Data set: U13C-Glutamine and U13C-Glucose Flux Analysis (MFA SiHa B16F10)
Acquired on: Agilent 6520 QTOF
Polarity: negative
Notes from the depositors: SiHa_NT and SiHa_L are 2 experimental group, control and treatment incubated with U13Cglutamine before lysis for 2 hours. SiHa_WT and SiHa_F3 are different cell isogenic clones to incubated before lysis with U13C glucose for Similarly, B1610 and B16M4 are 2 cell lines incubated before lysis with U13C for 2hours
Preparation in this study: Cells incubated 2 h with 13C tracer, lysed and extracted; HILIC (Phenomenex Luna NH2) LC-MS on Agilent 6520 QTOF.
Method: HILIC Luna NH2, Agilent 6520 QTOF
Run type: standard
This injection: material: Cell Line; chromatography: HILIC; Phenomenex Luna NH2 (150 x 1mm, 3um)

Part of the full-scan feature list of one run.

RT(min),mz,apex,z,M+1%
33.51,354.853,9.0e2,-,-
33.55,177.042,1.6e3,-,-
33.55,465.154,1.4e3,-,-
33.55,227.200,1.3e3,-,-
33.55,194.904,1.2e3,-,-
33.56,233.923,1.4e3,-,-
33.58,456.834,1.2e3,-,-
33.58,234.920,1.1e3,-,-
33.60,370.868,7.6e2,-,-
33.61,465.149,1.6e3,-,-
33.61,338.894,9.6e2,-,-
33.63,194.937,1.8e3,-,-
33.63,176.927,9.1e2,-,-
33.63,329.092,9.0e2,-,-
33.63,409.238,8.3e2,-,-
33.63,319.148,8.2e2,-,-
33.66,291.098,9.1e2,-,-
33.68,332.270,1.6e3,-,-
33.68,141.015,1.1e3,-,-
33.70,325.031,1.2e3,-,-
33.70,192.069,9.2e2,-,-
33.73,327.025,9.8e2,-,-
33.73,407.156,7.6e2,-,-
33.75,277.121,7.6e2,-,-
33.76,233.925,1.7e3,-,-
33.78,289.062,1.6e3,1,31
33.81,443.129,1.1e3,-,-
33.86,414.870,9.7e2,-,-
33.88,443.133,1.2e3,-,-
33.88,141.018,1.1e3,-,-
33.90,261.057,9.0e2,-,-
33.91,171.138,1.1e3,-,-
33.91,318.149,9.8e2,-,-
33.93,272.101,9.0e2,-,-
33.93,329.093,8.0e2,-,-
33.93,289.124,7.7e2,-,-
33.95,334.139,9.0e2,-,-
34.00,235.181,1.5e3,-,-
34.00,335.902,1.4e3,-,-
34.01,367.243,1.3e3,-,-
34.01,370.869,8.3e2,-,-
34.03,194.935,1.4e3,-,-
34.03,202.052,8.3e2,-,-
34.06,121.029,9.5e2,-,-
34.06,291.097,9.2e2,-,-
34.08,335.900,1.2e3,-,-
34.08,439.110,8.5e2,-,-
34.08,412.820,8.5e2,-,-
34.13,186.973,1.0e3,-,-
34.15,93.034,9.6e2,-,-
34.18,287.907,8.7e2,-,-
34.20,209.070,8.2e2,-,-
34.21,141.016,1.2e3,-,-
34.23,414.874,1.2e3,-,-
34.25,364.888,9.4e2,-,-
34.26,1015.983,8.2e2,-,-
34.28,194.938,1.6e3,-,-
34.28,209.066,1.1e3,-,-
34.28,345.095,9.1e2,-,-
34.30,466.157,7.7e2,-,-
34.31,436.972,1.0e3,-,-
34.35,318.150,8.7e2,-,-
34.38,249.031,1.7e3,-,-
34.38,209.934,7.8e2,-,-
34.46,291.101,1.0e3,-,-
34.48,176.984,7.9e2,-,-
34.50,143.107,1.4e3,-,-
34.50,352.860,1.2e3,-,-
34.50,212.077,9.1e2,-,-
34.50,475.845,8.4e2,-,-
34.50,414.877,8.1e2,-,-
34.50,287.912,7.9e2,-,-
34.51,194.903,1.0e3,-,-
34.51,327.023,7.7e2,-,-
34.58,407.156,8.8e2,-,-
34.58,398.861,8.8e2,-,-
34.60,332.272,1.3e3,-,-
34.63,274.879,8.2e2,-,-
34.66,412.827,9.5e2,-,-
34.70,291.098,9.8e2,-,-
34.70,274.051,9.1e2,-,-
34.76,475.839,9.7e2,-,-
34.76,968.000,9.0e2,-,-
34.76,212.074,8.9e2,-,-
34.80,176.928,7.8e2,-,-
34.80,691.976,7.6e2,-,-
34.81,289.059,2.0e3,-,-
34.83,409.234,8.0e2,-,-
34.85,194.935,1.7e3,-,-
34.86,409.243,9.5e2,-,-
